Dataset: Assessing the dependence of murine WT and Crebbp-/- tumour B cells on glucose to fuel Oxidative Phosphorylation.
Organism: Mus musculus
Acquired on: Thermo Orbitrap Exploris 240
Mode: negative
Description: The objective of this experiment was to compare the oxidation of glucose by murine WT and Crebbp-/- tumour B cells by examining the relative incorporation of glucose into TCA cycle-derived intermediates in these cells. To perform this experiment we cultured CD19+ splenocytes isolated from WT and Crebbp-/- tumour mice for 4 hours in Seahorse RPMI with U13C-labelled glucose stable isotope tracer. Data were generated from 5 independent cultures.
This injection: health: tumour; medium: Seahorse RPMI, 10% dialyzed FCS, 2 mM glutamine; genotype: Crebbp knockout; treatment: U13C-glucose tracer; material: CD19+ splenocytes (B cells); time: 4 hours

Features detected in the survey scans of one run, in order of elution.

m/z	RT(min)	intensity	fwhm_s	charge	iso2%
841.503	1.18	5.0e4	5	-	-
273.127	1.18	4.6e4	6	-	-
832.514	1.20	5.1e5	7	-	-
98.395	1.20	5.0e5	6	-	-
833.518	1.20	4.7e5	8	-	-
784.514	1.20	3.8e5	8	1	-
782.498	1.20	3.5e5	7	1	-
92.726	1.20	2.8e5	6	-	-
392.761	1.20	2.1e5	7	2	-
653.302	1.20	1.5e5	14	-	-
732.482	1.20	1.5e5	9	-	-
891.570	1.20	1.4e5	7	-	-
92.838	1.20	1.4e5	7	-	-
871.535	1.20	1.4e5	10	-	-
98.171	1.20	1.1e5	6	-	-
87.393	1.20	1.0e5	9	-	-
402.745	1.20	1.0e5	6	-	-
95.281	1.20	8.8e4	6	-	-
381.232	1.20	8.8e4	6	-	-
90.059	1.20	7.2e4	6	-	-
743.487	1.20	6.7e4	5	-	-
380.255	1.20	6.0e4	5	-	-
98.618	1.20	5.5e4	4	-	-
721.503	1.20	5.2e4	6	-	-
89.611	1.20	4.5e4	5	-	-
179.035	1.20	4.5e4	6	-	-
92.949	1.20	4.2e4	4	-	-
416.761	1.21	6.2e5	7	2	-
861.553	1.21	5.4e5	8	1	15
758.498	1.21	4.5e5	11	1	-
473.283	1.21	3.3e5	12	-	-
881.519	1.21	2.2e5	8	1	-
404.761	1.21	1.5e5	7	-	-
814.560	1.21	9.5e4	6	-	-
794.571	1.21	8.9e4	6	-	-
848.544	1.21	6.2e4	6	-	-
390.268	1.21	6.2e4	5	-	-
207.066	1.21	5.3e4	7	-	-
855.503	1.21	5.2e4	6	-	-
587.385	1.23	2.8e5	7	2	-
421.226	1.23	1.9e5	14	-	-
772.529	1.24	7.0e5	20	-	-
293.180	1.24	4.0e5	10	-	-
309.174	1.24	3.5e5	9	-	-
395.244	1.24	2.8e5	11	-	-
353.200	1.24	1.9e5	11	-	-
770.510	1.24	1.7e5	19	-	-
341.270	1.24	1.4e5	6	-	-
418.777	1.24	1.4e5	9	-	-
82.946	1.24	1.2e5	20	-	-
323.190	1.24	1.0e5	6	-	-
300.939	1.24	1.0e5	5	-	-
872.538	1.24	9.8e4	6	-	-
379.753	1.24	9.3e4	6	-	-
365.342	1.24	8.5e4	5	-	-
313.165	1.24	8.1e4	8	-	-
84.724	1.24	7.9e4	14	-	-
654.305	1.24	7.7e4	6	-	-
85.172	1.24	7.7e4	22	-	-
367.216	1.24	7.3e4	5	-	-
87.838	1.24	5.0e4	4	-	-
339.200	1.26	6.5e5	15	1	-
279.164	1.26	3.8e5	9	-	-
681.296	1.26	3.5e5	14	1	-
777.564	1.26	2.6e5	18	-	-
327.233	1.26	1.4e5	10	-	-
337.206	1.26	1.2e5	12	-	-
814.541	1.26	1.2e5	17	-	-
363.221	1.26	8.6e4	7	-	-
297.153	1.27	4.8e5	13	1	-
307.159	1.27	4.3e5	9	-	-
313.239	1.27	3.3e5	12	1	-
769.550	1.27	2.5e5	19	-	-
892.571	1.27	2.1e5	19	1	-
303.233	1.27	2.1e5	11	-	-
309.280	1.27	1.3e5	14	-	-
372.258	1.27	1.2e5	9	-	-
405.263	1.27	1.2e5	7	-	-
149.010	1.27	7.2e4	10	-	-
321.211	1.27	6.2e4	9	-	-
714.508	1.29	7.4e5	19	-	-
656.425	1.29	7.1e5	11	1	-
740.525	1.29	5.8e5	21	1	-
299.259	1.29	5.5e5	14	1	-
115.030	1.29	4.5e5	10	-	-
362.237	1.29	4.5e5	10	-	-
724.530	1.29	4.4e5	21	-	-
250.145	1.29	4.2e5	11	-	-
253.218	1.29	3.5e5	21	-	-
878.592	1.29	2.7e5	14	-	-
326.188	1.29	2.5e5	13	-	-
817.543	1.29	2.3e5	14	-	-
852.576	1.29	2.3e5	18	1	-
77.477	1.29	2.1e5	10	-	-
755.570	1.29	1.7e5	16	-	-
536.505	1.29	1.6e5	16	-	-
335.190	1.29	1.4e5	11	-	-
447.134	1.29	1.3e5	6	-	-
864.541	1.29	1.2e5	9	-	-
433.155	1.29	1.2e5	12	-	-
700.300	1.29	1.2e5	9	-	-
655.149	1.29	9.6e4	6	-	-
294.183	1.29	9.2e4	7	-	-
880.606	1.29	9.0e4	12	-	-
396.247	1.29	7.6e4	7	-	-
209.085	1.30	6.3e5	10	-	-
297.244	1.30	6.1e5	11	-	-
279.233	1.30	4.3e5	11	-	-
743.544	1.30	3.0e5	22	-	-
311.099	1.30	2.9e5	9	-	-
840.540	1.30	2.3e5	18	-	-
894.586	1.30	2.1e5	23	-	-
297.280	1.30	2.0e5	17	-	-
483.273	1.30	1.7e5	12	-	-
641.573	1.30	1.5e5	9	-	-
798.569	1.30	1.5e5	21	-	-
109.041	1.30	1.5e5	9	-	-
248.080	1.30	1.2e5	4	-	-
314.078	1.30	1.1e5	5	-	-
305.249	1.30	8.6e4	5	-	-
760.493	1.30	8.2e4	7	-	-
357.265	1.30	7.7e4	7	-	-
77.589	1.30	6.6e4	6	-	-
251.096	1.32	6.7e5	8	-	-
752.561	1.32	5.9e5	22	1	-
313.079	1.32	4.2e5	14	-	-
804.576	1.32	3.0e5	20	-	-
277.145	1.32	1.9e5	13	-	-
786.509	1.32	1.9e5	16	-	-
830.591	1.32	1.5e5	18	1	-
431.338	1.32	1.4e5	16	-	-
896.601	1.32	1.3e5	5	-	-
474.286	1.32	1.1e5	16	-	-
331.265	1.32	8.9e4	13	-	-
644.599	1.32	8.7e4	12	-	-
776.561	1.33	5.6e5	22	-	-
751.549	1.33	5.6e5	21	-	-
199.170	1.33	5.3e5	9	-	-
816.539	1.33	4.7e5	11	-	-
716.525	1.33	4.2e5	22	1	-
741.606	1.33	3.7e5	16	1	-
358.304	1.33	3.3e5	13	-	-
828.576	1.33	3.2e5	20	-	-
715.512	1.33	3.1e5	22	-	-
293.176	1.33	2.7e5	9	-	-
373.045	1.33	2.3e5	9	-	-
873.598	1.33	2.3e5	20	-	-
401.308	1.33	2.2e5	14	-	-
700.529	1.33	2.0e5	16	1	-
585.510	1.33	1.8e5	11	1	-
315.254	1.33	1.7e5	11	-	-
429.374	1.33	1.6e5	16	-	-
639.153	1.33	1.3e5	14	-	-
225.186	1.33	1.1e5	7	-	-
93.842	1.33	8.6e4	9	-	-
537.508	1.33	7.7e4	9	-	-
241.217	1.35	7.1e5	16	1	-
742.540	1.35	6.3e5	22	-	-
284.263	1.35	5.4e5	16	-	-
699.298	1.35	3.5e5	14	-	-
339.327	1.35	2.9e5	10	-	-
613.541	1.35	2.7e5	8	1	-
725.532	1.35	2.3e5	17	-	-
239.129	1.35	1.5e5	10	-	-
165.058	1.35	1.4e5	25	-	-
879.595	1.35	1.4e5	20	-	-
461.160	1.35	1.4e5	23	-	-
298.247	1.35	1.3e5	8	-	-
71.067	1.35	1.3e5	6	-	-
404.310	1.35	1.3e5	10	-	-
409.272	1.35	1.3e5	11	-	-
673.482	1.35	1.2e5	8	-	-
671.466	1.35	1.2e5	17	-	-
355.266	1.35	1.2e5	18	-	-
825.588	1.35	1.1e5	9	-	-
740.610	1.35	1.1e5	13	-	-
895.590	1.35	9.8e4	18	-	-
88.061	1.35	7.7e4	12	-	-
847.591	1.36	7.3e5	21	1	20
854.592	1.36	5.1e5	19	1	27
778.578	1.36	4.9e5	22	-	-
256.229	1.36	3.5e5	7	-	-
385.178	1.36	2.5e5	9	-	-
371.280	1.36	2.4e5	15	-	-
599.320	1.36	2.3e5	11	-	-
684.547	1.36	2.1e5	13	-	-
70.816	1.36	2.0e5	16	-	-
726.545	1.36	2.0e5	15	1	-
688.492	1.36	1.8e5	13	1	-
702.545	1.36	1.7e5	20	-	-
728.560	1.36	1.5e5	20	-	-
307.166	1.36	1.5e5	18	-	-
770.554	1.36	1.5e5	16	-	-
90.951	1.36	1.5e5	19	-	-
401.088	1.36	1.3e5	10	-	-
367.358	1.36	1.3e5	11	-	-
719.533	1.36	1.1e5	20	-	-
72.009	1.36	1.1e5	10	-	-
93.618	1.36	1.0e5	18	-	-
195.070	1.36	7.9e4	10	-	-
